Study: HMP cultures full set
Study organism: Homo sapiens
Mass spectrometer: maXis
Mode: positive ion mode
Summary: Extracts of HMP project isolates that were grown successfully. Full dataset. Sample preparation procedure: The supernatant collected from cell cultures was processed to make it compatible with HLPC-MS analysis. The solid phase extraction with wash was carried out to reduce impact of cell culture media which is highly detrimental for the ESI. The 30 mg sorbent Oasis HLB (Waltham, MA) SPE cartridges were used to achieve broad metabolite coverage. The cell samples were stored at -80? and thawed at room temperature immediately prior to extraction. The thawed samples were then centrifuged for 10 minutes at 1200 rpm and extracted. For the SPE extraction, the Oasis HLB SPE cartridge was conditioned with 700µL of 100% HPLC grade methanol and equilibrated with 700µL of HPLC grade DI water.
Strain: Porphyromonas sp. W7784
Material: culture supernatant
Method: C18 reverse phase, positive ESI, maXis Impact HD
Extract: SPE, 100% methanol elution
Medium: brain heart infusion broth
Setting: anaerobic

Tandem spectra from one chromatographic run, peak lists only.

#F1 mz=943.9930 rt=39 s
264.8816:9 289.8553:12 313.7961:10 329.9471:10 353.8092:10 642.5884:10 775.8398:10 843.5548:13 901.3807:10 944.0007:100

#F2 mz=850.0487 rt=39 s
183.9556:6 236.9575:7 245.9340:13 246.9235:9 470.9821:6 481.9292:6 675.9801:9 808.0034:100 809.0068:20 850.0465:13

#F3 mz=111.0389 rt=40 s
77.9964:6 79.0192:17 87.0048:79 88.0232:100 96.0090:94 97.0277:51 99.0122:9 105.0125:19 108.0165:11 111.0388:5

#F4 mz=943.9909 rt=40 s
280.8951:6 488.7595:6 544.1884:7 580.8328:6 591.8452:7 636.6915:12 750.2050:6 760.5641:9 826.7575:9 943.9933:100

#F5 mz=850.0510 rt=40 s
228.9126:15 245.9340:21 246.9238:15 248.9134:10 299.9320:12 563.9587:11 675.9641:15 807.9999:100 809.0131:16 810.0089:11

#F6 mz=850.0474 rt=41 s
227.9328:11 245.9350:22 247.9341:12 319.9250:10 543.9669:13 563.9792:14 675.9912:14 807.9987:100 808.9999:25 850.0581:15

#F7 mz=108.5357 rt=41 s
86.0046:31 87.0046:95 88.0230:28 89.9423:12 90.9534:11 95.0114:22 96.0091:100 98.0138:9 105.0105:14

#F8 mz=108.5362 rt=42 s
86.0076:11 87.0037:100 87.0461:8 88.0221:27 89.9640:9 95.0115:20 96.0081:92 97.0256:15 98.0170:13 105.0136:35

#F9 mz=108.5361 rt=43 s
77.9957:10 80.0524:14 86.0096:8 87.0050:85 88.0072:9 88.0224:31 95.0108:17 96.0090:100

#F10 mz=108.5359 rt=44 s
76.9875:9 78.0009:9 86.0056:11 87.0028:100 88.9439:7 90.9468:11 95.0104:26 96.0093:77 97.0285:9 105.0151:25

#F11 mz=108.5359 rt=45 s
86.0091:18 87.0033:43 88.0239:8 96.0096:100

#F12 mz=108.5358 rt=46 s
77.9934:8 86.0058:32 87.0047:100 90.9503:10 95.0116:13 95.9356:9 96.0102:81 105.0171:6

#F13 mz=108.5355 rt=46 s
78.0049:6 86.0064:9 87.0041:100 88.0207:6 96.0091:45 98.0142:12 104.0148:7 104.9851:9 105.0116:15

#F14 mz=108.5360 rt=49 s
86.0065:26 87.0038:100 87.0221:16 88.0233:12 95.0119:45 96.0105:63 97.9309:11 100.0325:13 104.0169:11 105.0135:24

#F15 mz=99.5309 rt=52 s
79.0181:18 87.0051:7 88.0226:100 90.9456:4 97.0275:58

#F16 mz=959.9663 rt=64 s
179.0766:10 318.0081:12 363.9950:11 412.8938:12 454.9424:12 472.8812:11 604.8300:14 684.1858:11 733.2729:11 957.9814:100

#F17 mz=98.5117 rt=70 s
79.0179:28 87.0041:21 88.0226:100 96.0084:33

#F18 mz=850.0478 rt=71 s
245.9386:11 248.9131:6 263.0069:6 359.9454:5 655.9713:5 675.9856:6 703.9413:5 807.9922:100 809.0001:15 850.0530:14

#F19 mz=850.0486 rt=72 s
183.9501:6 212.9148:6 230.9237:6 245.9356:12 319.9272:8 429.9561:5 675.9925:7 788.9490:5 808.0024:100 808.9951:24

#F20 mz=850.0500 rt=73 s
185.9502:9 248.9191:12 299.9243:7 339.9386:7 431.9508:8 451.9506:8 675.9856:14 808.0007:100 809.0016:16 850.0605:10

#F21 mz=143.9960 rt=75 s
82.0717:14 84.9587:77 88.0229:100 97.0280:53 100.0329:33 102.9708:14 106.9953:18 111.0397:36 113.0347:11 125.9840:11

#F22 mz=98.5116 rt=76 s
77.9995:18 79.0176:16 87.0042:5 88.0227:100 96.0101:46

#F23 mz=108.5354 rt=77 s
77.0001:22 77.9985:15 87.0027:100 88.0237:13 95.0079:26 96.0086:95 96.9991:14 98.0201:17 104.0156:14 105.0132:24

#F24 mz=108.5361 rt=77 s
86.0073:35 87.0047:48 96.0080:100 96.1011:11 97.0172:13 105.0162:27

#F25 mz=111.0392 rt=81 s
78.0003:4 79.0181:20 87.0043:74 88.0238:67 96.0093:100 97.0028:4 97.0280:55 99.0146:13 100.9439:4 105.0142:4

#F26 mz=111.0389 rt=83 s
79.0182:24 86.9822:5 87.0041:83 88.0226:76 88.0892:3 96.0090:100 97.0283:63 99.0119:16 105.0149:6 109.0362:3

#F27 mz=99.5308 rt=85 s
79.0174:9 86.0199:8 88.0228:100 90.9511:8 96.0101:9 97.0294:27

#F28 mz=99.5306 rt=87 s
74.9775:9 79.0178:21 88.0230:100 90.9457:7 96.0088:4 97.0271:88 98.0264:7

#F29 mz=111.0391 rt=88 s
77.9996:4 79.0184:10 87.0038:100 88.0223:63 89.9515:3 96.0094:55 97.0094:5 97.0276:34 98.0070:4 99.0123:14

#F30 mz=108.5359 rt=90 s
77.9976:9 86.0052:10 87.0036:100 88.0228:10 90.0194:11 90.9480:7 96.0104:61 97.0279:14 98.0134:9 105.0162:16

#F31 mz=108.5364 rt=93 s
87.0032:100 95.0098:21 96.0089:49 99.8922:4 104.0159:9 105.0109:15

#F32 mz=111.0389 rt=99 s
79.0173:12 87.0043:64 87.1186:5 88.0236:100 96.0094:72 97.0281:81 99.0122:13 100.0356:6 105.0146:7 106.0142:4

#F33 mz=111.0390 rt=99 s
77.9983:12 79.0168:37 87.0033:87 88.0230:100 89.0177:6 96.0100:67 97.0279:89 99.0126:9 100.0294:7 105.0132:15

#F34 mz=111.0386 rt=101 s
77.9967:4 79.0175:29 87.0038:70 88.0239:65 96.0090:100 97.0285:94 99.0155:7 99.9501:8 105.0162:9 108.0170:6

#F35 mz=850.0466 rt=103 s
132.9874:5 227.9284:5 245.9354:15 247.9322:5 431.9497:6 461.9808:5 675.9915:18 808.0043:100 809.0031:13 850.0490:16

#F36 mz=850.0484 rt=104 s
227.9271:9 245.9381:16 246.9252:7 270.9174:7 460.9927:7 543.9600:8 675.9787:18 693.9962:7 807.9944:100 808.9921:11

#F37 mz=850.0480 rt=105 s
234.9640:6 245.9364:16 246.9182:6 319.9331:8 675.9377:10 675.9771:14 702.6866:10 807.9984:100 808.9944:14 850.0518:10

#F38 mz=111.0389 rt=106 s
79.0183:48 87.0046:100 88.0226:6 88.9523:8 90.0066:9 94.0286:8 96.0106:51 97.0258:19 107.0115:12

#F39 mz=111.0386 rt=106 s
77.9964:9 79.0199:25 87.0039:60 88.0024:8 88.0225:94 96.0093:100 97.0276:93 99.0131:17 100.0324:11 105.0143:19

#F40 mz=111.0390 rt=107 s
87.0035:46 88.0229:100 88.0914:4 92.9006:3 96.0093:69 97.0288:62 98.0084:4 99.0113:14 100.0328:8 105.0137:7

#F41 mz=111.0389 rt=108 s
79.0171:24 82.9979:4 87.0040:53 88.0229:100 96.0080:64 97.0282:76 99.0127:5 99.9456:3 105.0178:4 106.0160:2

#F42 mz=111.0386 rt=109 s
78.0004:4 79.0160:21 86.0231:4 87.0038:58 88.0237:100 96.0077:58 97.0286:56 100.0338:3 105.0132:7 106.0334:3

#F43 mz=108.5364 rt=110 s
78.0047:5 86.0062:12 87.0035:100 88.0208:12 88.0417:7 95.0089:13 96.0096:88 97.9534:7 99.0123:15 105.0144:13

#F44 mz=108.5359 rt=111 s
77.9995:9 80.0501:7 86.0064:9 87.0037:68 88.0229:14 89.9426:11 95.0067:12 96.0097:100 99.9399:7 105.0162:8

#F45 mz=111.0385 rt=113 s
78.0004:5 79.0202:11 87.0044:100 88.0031:11 88.0239:90 88.1090:5 96.0084:81 97.0285:57 99.0164:8 107.0145:9

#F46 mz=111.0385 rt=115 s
77.9977:21 79.0167:30 82.9956:9 87.0028:47 88.0223:100 95.9520:7 96.0081:68 96.1352:7 97.0266:38 99.0150:9

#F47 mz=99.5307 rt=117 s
79.0180:41 82.1078:5 88.0235:100 97.0278:63

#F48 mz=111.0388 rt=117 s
79.0186:25 87.0042:45 88.0227:100 96.0092:82 97.0282:53 100.0094:5 100.9363:3 105.0135:11 109.0414:4 111.0417:8

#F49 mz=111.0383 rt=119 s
79.0185:32 87.0043:84 88.0229:100 96.0102:88 97.0095:11 97.0284:66 97.1217:7 99.0100:12 100.0336:7 105.0149:11

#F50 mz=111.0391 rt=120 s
79.0169:8 87.0042:100 87.9283:9 88.0221:43 94.0266:10 96.0085:62 97.0272:16 99.0116:18 100.0308:7 105.0149:40

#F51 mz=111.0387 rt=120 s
78.0070:8 79.0168:45 87.0033:100 88.0234:98 88.0482:7 96.0097:82 96.0485:9 97.0272:83 100.0470:7 105.0154:9

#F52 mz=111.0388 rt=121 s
77.9978:15 79.0185:9 87.0035:72 88.0228:100 96.0090:62 97.0121:16 97.0272:100 98.0320:10 99.0115:20 105.0130:17

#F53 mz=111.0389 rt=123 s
77.9971:3 79.0176:8 86.0219:4 87.0043:100 87.0667:4 88.0229:78 89.0265:4 96.0090:52 97.0285:49 105.0141:29

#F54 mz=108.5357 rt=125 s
87.0042:81 90.9458:10 95.0110:16 96.0089:100 97.0260:14 98.0148:9 101.8635:11 104.0216:15 105.0065:5 105.9544:10

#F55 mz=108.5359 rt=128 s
79.0166:20 86.0022:8 87.0039:76 88.0215:26 90.9455:6 95.0095:28 96.0086:100 97.0256:15 104.0199:11 105.0125:10

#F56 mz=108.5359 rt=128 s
78.0008:23 80.9533:11 86.0065:31 86.9607:14 87.0040:100 90.9307:9 95.0116:13 96.0092:89 97.0193:7 105.0119:11

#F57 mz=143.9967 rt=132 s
79.0155:35 79.0524:22 84.9600:100 85.0408:57 88.0221:89 97.0249:21 102.9693:25 111.0398:29 120.0430:23 125.9857:38

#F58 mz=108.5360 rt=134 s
86.0062:9 87.0059:100 88.0209:9 90.9480:9 95.0061:13 95.9151:8 96.0099:88 96.0712:5 99.0129:22

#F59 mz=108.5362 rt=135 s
86.0041:10 87.0036:94 87.0285:5 88.0228:27 90.9474:8 95.0107:21 96.0081:100 97.0102:13 97.0247:10 105.0154:35

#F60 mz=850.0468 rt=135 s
134.9916:8 226.9904:8 250.9179:8 543.9620:16 563.9799:8 620.3664:8 675.9774:15 807.9963:100 809.0038:24 850.0513:28

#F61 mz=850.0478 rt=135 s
160.0186:5 234.8714:6 243.9411:6 296.1581:5 319.9331:7 320.9149:5 675.9899:13 808.0005:100 809.0079:12 850.0444:13

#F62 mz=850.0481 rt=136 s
245.9347:7 269.9860:5 337.9407:6 543.9531:9 655.9524:5 675.9829:7 701.2318:6 808.0000:100 809.0026:34 850.0385:17

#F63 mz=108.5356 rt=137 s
86.0086:24 87.0032:100 87.0998:12 88.0224:11 92.0537:8 95.0105:20 96.0091:60

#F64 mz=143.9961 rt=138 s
79.0189:43 84.9612:35 88.0235:100 90.0204:13 97.0285:42 100.0330:29 102.0364:10 110.0359:9 111.0390:37 125.9830:13

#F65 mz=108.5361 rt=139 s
86.0066:10 87.0046:67 90.8969:6 90.9434:8 91.0607:12 95.0109:23 96.0091:100

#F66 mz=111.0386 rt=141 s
87.0040:88 88.0221:48 90.9871:5 96.0097:100 97.0276:38 104.0163:2 105.0153:19 111.0365:9

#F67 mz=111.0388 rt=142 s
75.0270:11 82.9955:9 87.0042:100 88.0230:51 96.0085:60 96.0475:9 97.0254:24 99.0131:16 105.0146:36

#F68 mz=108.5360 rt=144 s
78.1141:8 86.0051:37 87.0043:75 88.0236:21 90.9442:22 95.0177:23 96.0086:100 96.1175:15 98.0041:18 98.0131:17

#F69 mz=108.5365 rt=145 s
77.9975:11 81.0713:8 86.0061:12 87.0039:90 90.9498:12 95.0107:28 95.9849:8 96.0094:100 97.0297:11 100.9425:11

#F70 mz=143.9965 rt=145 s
79.0185:100 84.9593:39 88.0223:85 91.0040:23 97.0270:92 100.0260:21 102.9708:29 109.0370:22 111.0459:26 143.9945:46

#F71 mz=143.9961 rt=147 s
79.0174:16 84.0419:4 84.9589:18 88.0223:100 97.0285:43 100.0352:6 102.9713:6 111.0380:13 120.0404:9 121.0404:6

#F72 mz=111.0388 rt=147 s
77.9980:9 79.0210:11 86.9660:12 87.0042:100 88.0221:47 96.0084:92 97.0265:60 99.0157:10 100.0327:9 105.0130:13

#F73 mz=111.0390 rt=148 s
78.0030:6 79.0169:25 87.0042:68 88.0228:100 96.0098:92 97.0283:51 99.0129:9 100.0310:6 105.0131:12 109.0373:10

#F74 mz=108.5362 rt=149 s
76.9933:9 77.9982:15 86.0063:8 87.0033:37 90.9456:8 91.1174:9 95.0285:10 96.0089:100 97.0000:9 97.0101:10

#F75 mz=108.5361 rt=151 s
86.0086:23 87.0053:61 88.0237:9 90.9008:9 96.0085:100 97.0252:22 99.0124:11 105.0144:21

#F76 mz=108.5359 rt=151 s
77.9980:13 87.0035:100 87.0852:22 88.0180:20 90.9468:14 95.0114:17 96.0043:57 105.0121:15 105.0781:8

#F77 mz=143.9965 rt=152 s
79.0175:15 84.9604:18 88.0235:100 97.0011:10 97.0271:97 100.0315:20 104.9198:8 109.0363:19 111.0391:29 120.0445:23

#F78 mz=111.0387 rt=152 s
77.9986:7 79.0177:17 87.0037:68 88.0227:76 93.0478:5 96.0097:100 97.0278:57 99.0142:27 105.0143:9 108.0259:5

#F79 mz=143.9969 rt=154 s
79.0179:15 79.0411:10 84.9612:14 85.0705:12 88.0229:100 97.0274:39 100.0316:8 122.0179:18 123.8762:8 128.1646:8

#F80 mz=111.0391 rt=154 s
79.0189:41 80.0213:5 87.0040:80 88.0233:100 96.0083:91 97.0279:78 99.0128:5 105.0143:22 108.0138:5 108.9637:7

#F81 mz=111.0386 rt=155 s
79.0168:17 87.0039:79 88.0220:32 90.9481:3 96.0085:100 97.0275:32 99.0106:9 106.0156:4

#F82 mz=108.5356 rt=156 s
82.0662:21 86.0042:15 87.0039:67 89.9592:12 90.9467:14 95.9859:9 96.0092:100 96.1186:23

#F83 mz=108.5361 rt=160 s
81.0383:11 86.0101:18 87.0052:90 88.0247:12 90.9508:9 95.0118:16 96.0071:100 96.0316:14 104.0199:15 105.0147:38

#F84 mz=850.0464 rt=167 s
162.9594:4 246.9260:5 248.9261:6 480.0448:5 655.9888:6 675.9823:16 808.0061:100 809.0074:21 810.0002:5 850.0455:10

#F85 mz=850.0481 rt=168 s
80.9474:7 149.9444:5 245.9359:9 319.9334:11 543.9713:5 583.9810:6 635.9615:7 675.9778:10 807.9980:100 808.9998:12

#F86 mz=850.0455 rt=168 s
243.9383:5 245.9411:7 266.9216:5 319.9325:6 543.9709:4 655.9915:5 675.9854:11 808.0032:100 808.9485:5 809.0015:19

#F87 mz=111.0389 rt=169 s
79.0179:9 87.0026:100 88.0224:33 90.9345:3 96.0095:82 97.0258:22 99.0112:12 99.9446:7 105.0127:19 106.0168:10

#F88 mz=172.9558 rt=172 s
88.0131:13 88.0357:11 90.9045:11 98.0166:12 108.9859:9 128.0142:11 131.9286:32 131.9991:10 140.0417:11 150.0138:100

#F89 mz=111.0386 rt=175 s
77.9960:7 79.0190:16 82.9994:7 87.0053:79 88.0223:9 94.0307:7 96.0098:100 97.0266:26 98.0002:8 105.0137:9

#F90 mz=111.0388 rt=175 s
79.0179:14 87.0040:100 87.0671:6 88.0241:13 90.9491:5 95.9913:12 96.0108:59 97.0286:27 109.0395:12

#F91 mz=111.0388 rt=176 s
79.0191:8 87.0033:65 88.0234:41 90.0050:10 90.9502:8 96.0087:100 97.0212:9 98.0261:9 100.0326:10 106.1171:9

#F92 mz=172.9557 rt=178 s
104.0101:14 105.0191:13 122.0220:28 129.0446:10 130.0038:8 132.0042:19 150.0141:100 151.9354:7 155.0332:7 155.0997:7

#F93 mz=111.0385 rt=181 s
87.0050:100 87.9448:17 88.0230:81 96.0101:83 97.0088:25 97.0262:31 99.0132:37 105.0119:50 109.0342:21

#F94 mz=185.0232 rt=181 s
84.9596:100 102.9647:12 125.9879:45 127.0947:9 143.9904:19 151.9762:7 160.9718:7 161.9689:10 162.0058:43 163.1147:9

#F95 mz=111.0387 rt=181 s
86.9329:11 87.0041:100 88.0232:53 89.9389:10 96.0103:44 99.0129:9

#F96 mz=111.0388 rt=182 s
79.0165:24 86.0184:10 87.0033:100 88.0071:9 88.0236:68 96.0073:30 97.0284:68 99.0154:16 105.0147:6 108.0171:17

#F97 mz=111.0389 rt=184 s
77.9973:12 79.0177:7 87.0034:100 88.0218:27 96.0100:39 97.0273:58 97.9492:9 99.0184:9 105.0229:9 107.0235:7

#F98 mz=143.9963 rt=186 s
79.0180:33 88.0225:100 88.0976:4 91.0254:3 97.0019:3 97.0282:74 100.0299:16 109.0357:7 111.0384:40 120.0423:10

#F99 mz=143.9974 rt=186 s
79.0175:34 88.0233:100 91.0290:7 97.0268:43 100.0338:6 102.0343:3 102.9692:3 111.0392:33 120.0442:5 122.0191:5

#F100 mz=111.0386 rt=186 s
79.0188:12 79.0415:16 87.0030:100 88.0228:25 96.0092:61 99.0132:8 100.0105:13 106.0126:11

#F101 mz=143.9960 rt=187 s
79.0178:29 84.9601:7 88.0226:100 97.0276:56 99.0244:3 100.0330:26 102.0351:6 109.0356:9 111.0379:26 122.0188:4

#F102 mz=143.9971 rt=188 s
79.0176:38 88.0236:100 97.0277:91 99.0249:6 100.0323:17 102.0361:10 109.0364:11 111.0378:61 120.0431:8 122.0173:14

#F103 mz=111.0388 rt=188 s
78.0829:8 79.0186:35 83.0573:6 87.0058:41 88.0232:100 88.0966:14 96.0091:92 97.0256:23 108.0189:8

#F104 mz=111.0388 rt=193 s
87.0028:100 88.0241:48 96.0086:22 97.0277:43 98.0303:7 99.0120:23 105.0117:14

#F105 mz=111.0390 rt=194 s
79.0159:22 87.0038:100 88.0226:58 90.9473:7 96.0081:58 97.0275:62 99.0128:16 105.0126:15 106.0312:7 107.0099:9

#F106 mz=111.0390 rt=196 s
78.0012:17 84.0841:8 87.0031:100 88.0214:37 90.9474:12 94.0283:15 97.0270:12 100.0286:14 105.0154:14 107.0102:13

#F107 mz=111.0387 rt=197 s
77.9986:11 87.0034:76 87.0654:12 88.0058:9 88.0238:19 88.1258:11 96.0089:100 97.0281:27 99.0113:12 105.0134:34

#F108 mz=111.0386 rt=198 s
79.0175:20 87.0040:100 88.0224:34 96.0095:78 97.0275:25 98.0194:9 99.9480:8 105.0144:11 107.8854:9 108.9516:9

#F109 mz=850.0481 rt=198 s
185.9527:4 227.9276:5 245.9384:13 246.9165:6 248.9200:8 275.9512:4 675.9922:7 808.0009:100 808.9975:12 850.0482:14

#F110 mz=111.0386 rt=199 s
86.9366:9 87.0037:80 88.0241:23 96.0093:100 97.0276:39 99.0166:17 100.0310:7 105.0164:9

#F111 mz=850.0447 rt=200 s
228.9133:13 243.9501:11 245.9388:13 246.9174:10 655.9814:10 675.9795:16 808.0004:100 808.9177:8 808.9969:8 850.0552:8

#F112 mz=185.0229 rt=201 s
84.9592:100 102.9695:18 119.9606:27 131.0380:13 137.9805:14 141.9593:14 143.9946:29 153.0668:18 162.0078:58 180.0159:30

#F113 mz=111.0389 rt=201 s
77.9952:19 87.0046:65 88.0241:72 90.9496:14 96.0089:100 97.0285:15

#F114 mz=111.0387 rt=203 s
87.0041:100 88.0234:39 88.1040:11 94.0288:19 96.0092:65 97.0285:29

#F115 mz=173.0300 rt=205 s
98.0172:32 104.0073:22 121.0111:12 122.0187:43 130.0326:14 132.0015:39 149.9369:22 150.0137:100 167.9498:16 173.0337:12

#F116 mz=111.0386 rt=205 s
79.0203:15 87.0029:100 88.0257:13 88.0644:14 96.0089:55 97.0276:35 105.0141:9

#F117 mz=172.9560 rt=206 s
90.9032:5 95.0867:7 107.0227:10 109.0603:5 112.0209:10 116.0024:8 131.9294:6 132.0033:27 149.0053:10 150.0136:100

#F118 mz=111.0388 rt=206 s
77.9993:8 79.0209:19 87.0037:94 88.0234:55 94.0264:6 96.0095:100 97.0264:47 100.0344:18 100.9218:10 105.0144:22
